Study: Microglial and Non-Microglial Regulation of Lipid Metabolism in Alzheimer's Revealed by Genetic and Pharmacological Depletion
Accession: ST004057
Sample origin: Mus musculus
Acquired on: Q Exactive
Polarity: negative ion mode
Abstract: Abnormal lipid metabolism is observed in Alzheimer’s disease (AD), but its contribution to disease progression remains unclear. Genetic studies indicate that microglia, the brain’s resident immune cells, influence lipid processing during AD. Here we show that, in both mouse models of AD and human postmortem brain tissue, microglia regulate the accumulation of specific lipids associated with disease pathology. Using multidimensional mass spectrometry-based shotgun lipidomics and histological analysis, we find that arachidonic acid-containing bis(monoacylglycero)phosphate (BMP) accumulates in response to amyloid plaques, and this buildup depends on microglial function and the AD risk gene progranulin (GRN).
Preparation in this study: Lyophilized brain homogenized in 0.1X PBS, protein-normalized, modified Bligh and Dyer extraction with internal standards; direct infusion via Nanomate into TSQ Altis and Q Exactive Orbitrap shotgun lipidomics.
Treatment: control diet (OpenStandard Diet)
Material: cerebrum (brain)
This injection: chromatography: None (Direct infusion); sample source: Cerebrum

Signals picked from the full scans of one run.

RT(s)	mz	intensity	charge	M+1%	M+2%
156	825.433	1.4e4	-	-	-
156	722.949	1.3e4	-	-	-
156	673.391	1.1e4	-	-	-
156	916.919	1.1e4	-	-	-
156	580.279	1.1e4	-	-	-
156	621.338	1.3e4	-	-	-
156	940.826	1.2e4	-	-	-
157	840.952	1.3e4	-	-	-
157	922.917	1.0e4	-	-	-
157	683.324	2.0e4	-	-	-
157	961.884	1.8e4	-	-	-
157	757.934	1.8e4	-	-	-
157	863.562	1.3e4	-	-	-
157	573.237	1.3e4	-	-	-
157	776.557	1.2e4	-	-	-
157	600.973	9.9e3	-	-	-
158	827.516	1.4e4	-	-	-
158	841.531	1.4e4	-	-	-
158	619.307	1.1e4	-	-	-
158	611.283	1.6e4	-	-	-
159	573.375	2.1e4	-	-	-
159	750.498	1.8e4	-	-	-
159	762.345	1.7e4	-	-	-
159	691.525	1.6e4	-	-	-
159	836.616	1.5e4	-	-	-
159	961.936	1.3e4	-	-	-
159	724.447	1.2e4	-	-	-
159	583.289	1.2e4	-	-	-
159	788.520	1.1e4	-	-	-
159	569.206	1.1e4	-	-	-
159	567.227	1.1e4	-	-	-
159	702.513	1.0e4	-	-	-
159	603.249	1.7e4	-	-	-
159	778.572	1.6e4	-	-	-
159	921.926	1.4e4	-	-	-
159	613.393	1.3e4	-	-	-
160	878.893	2.2e4	-	-	-
160	738.503	1.7e4	-	-	-
160	584.432	1.6e4	-	-	-
160	673.391	1.5e4	-	-	-
160	894.887	1.3e4	-	-	-
160	804.513	1.2e4	-	-	-
160	943.926	1.2e4	-	-	-
160	669.432	1.2e4	-	-	-
160	860.589	9.6e3	-	-	-
160	666.342	1.6e4	-	-	-
160	635.338	1.1e4	-	-	-
160	629.488	9.9e3	-	-	-
161	617.401	1.9e4	-	-	-
161	669.344	1.7e4	-	-	-
161	581.380	1.6e4	-	-	-
161	575.281	1.5e4	-	-	-
161	599.253	1.3e4	-	-	-
161	603.473	1.2e4	-	-	-
161	790.387	1.1e4	-	-	-
161	977.930	1.0e4	-	-	-
162	595.271	2.2e4	-	-	-
162	740.382	1.5e4	-	-	-
162	727.350	1.3e4	-	-	-
162	654.961	1.2e4	-	-	-
162	563.333	1.1e4	-	-	-
162	586.957	1.5e4	-	-	-
162	736.948	1.4e4	-	-	-
162	910.429	1.3e4	-	-	-
162	842.948	1.2e4	-	-	-
162	886.938	1.1e4	-	-	-
162	573.273	1.0e4	-	-	-
163	709.339	2.2e4	-	-	-
163	720.953	2.0e4	-	-	-
163	551.245	1.8e4	-	-	-
163	810.540	1.6e4	-	-	-
163	733.484	1.6e4	-	-	-
163	942.805	1.4e4	-	-	-
163	689.458	1.4e4	-	-	-
163	705.432	1.4e4	-	-	-
163	761.491	1.3e4	-	-	-
163	766.567	1.1e4	-	-	-
163	777.510	1.1e4	-	-	-
163	840.952	1.1e4	-	-	-
163	593.284	1.5e4	-	-	-
163	559.455	1.4e4	-	-	-
163	704.958	1.3e4	-	-	-
163	711.901	1.3e4	-	-	-
163	859.520	9.8e3	-	-	-
164	595.411	1.7e4	-	-	-
164	696.991	1.2e4	-	-	-
165	593.307	1.3e4	-	-	-
165	940.945	1.2e4	-	-	-
166	788.520	1.2e4	-	-	-
166	734.938	1.4e4	-	-	-
166	695.906	1.3e4	-	-	-
166	625.951	1.2e4	-	-	-
166	599.377	1.1e4	-	-	-
166	886.604	1.1e4	-	-	-
167	702.468	1.2e4	-	-	-
167	757.936	1.3e4	-	-	-
168	842.949	1.3e4	-	-	-
168	748.477	1.3e4	-	-	-
168	842.525	9.8e3	-	-	-
169	832.546	1.4e4	-	-	-
170	621.338	1.3e4	-	-	-
170	798.481	9.6e3	-	-	-
170	618.446	1.9e4	-	-	-
170	583.951	1.9e4	-	-	-
170	604.964	1.9e4	-	-	-
170	585.451	1.9e4	-	-	-
170	886.938	1.8e4	-	-	-
170	761.898	1.8e4	-	-	-
170	600.973	1.8e4	-	-	-
170	578.912	1.8e4	-	-	-
170	921.926	1.8e4	-	-	-
170	711.901	1.7e4	-	-	-
170	706.937	1.7e4	-	-	-
170	708.944	1.6e4	-	-	-
170	672.952	1.6e4	-	-	-
170	937.938	1.6e4	-	-	-
170	668.443	1.6e4	-	-	-
170	786.945	1.6e4	-	-	-
170	867.929	1.5e4	-	-	-
170	568.448	1.5e4	-	-	-
170	786.928	1.4e4	-	-	-
170	752.942	1.4e4	-	-	-
170	821.933	1.3e4	-	-	-
170	590.969	1.3e4	-	-	-
170	775.436	1.3e4	-	-	-
170	654.961	1.2e4	-	-	-
170	952.928	1.2e4	-	-	-
170	642.447	1.2e4	-	-	-
170	554.968	1.2e4	-	-	-
170	890.949	1.2e4	-	-	-
170	722.949	1.2e4	-	-	-
170	575.244	1.2e4	-	-	-
170	605.380	1.2e4	-	-	-
170	693.943	1.1e4	-	-	-
170	894.887	1.1e4	-	-	-
170	666.965	1.0e4	-	-	-
171	593.951	2.0e4	-	-	-
171	695.906	1.6e4	-	-	-
171	783.929	1.5e4	-	-	-
171	776.557	1.3e4	-	-	-
171	749.529	8.6e3	-	-	-
171	893.930	8.3e3	-	-	-
171	723.514	7.5e3	-	-	-
172	840.952	6.6e3	-	-	-
173	828.895	9.1e3	-	-	-
173	817.532	1.4e4	-	-	-
173	582.295	1.1e4	-	-	-
174	975.419	1.7e4	-	-	-
174	595.913	1.4e4	-	-	-
174	754.955	8.8e3	-	-	-
174	666.316	1.3e4	-	-	-
174	824.572	1.2e4	-	-	-
175	875.429	1.1e4	-	-	-
175	724.264	1.1e4	-	-	-
175	920.941	9.5e3	-	-	-
175	936.838	8.1e3	-	-	-
175	597.237	1.3e4	-	-	-
175	961.935	9.5e3	-	-	-
175	753.954	9.3e3	-	-	-
176	804.952	1.2e4	-	-	-
176	869.950	8.9e3	-	-	-
176	766.412	1.1e4	-	-	-
176	653.961	9.4e3	-	-	-
177	847.641	1.3e4	-	-	-
177	659.447	1.3e4	-	-	-
177	713.458	1.3e4	-	-	-
177	807.931	1.1e4	-	-	-
177	757.935	9.8e3	-	-	-
177	827.516	1.5e4	-	-	-
177	743.540	1.0e4	-	-	-
177	729.560	9.8e3	-	-	-
177	790.387	8.7e3	-	-	-
177	695.474	8.6e3	-	-	-
178	802.388	1.8e4	-	-	-
178	622.289	1.6e4	-	-	-
178	820.559	1.3e4	-	-	-
178	740.382	1.3e4	-	-	-
178	788.520	1.2e4	-	-	-
178	585.237	1.2e4	-	-	-
178	552.271	1.1e4	-	-	-
178	796.558	1.0e4	-	-	-
178	944.884	9.9e3	-	-	-
178	824.572	9.8e3	-	-	-
178	817.576	9.0e3	-	-	-
178	749.529	8.7e3	-	-	-
178	591.312	8.4e3	-	-	-
178	625.406	1.3e4	-	-	-
178	682.475	1.2e4	-	-	-
178	942.805	1.1e4	-	-	-
178	727.349	1.1e4	-	-	-
178	840.952	9.8e3	-	-	-
178	621.354	8.7e3	-	-	-
179	667.309	9.8e3	-	-	-
179	583.222	9.2e3	-	-	-
179	601.406	1.2e4	-	-	-
180	783.929	1.1e4	-	-	-
180	749.477	1.1e4	-	-	-
180	563.369	1.0e4	-	-	-
180	894.887	9.6e3	-	-	-
180	601.513	8.6e3	-	-	-
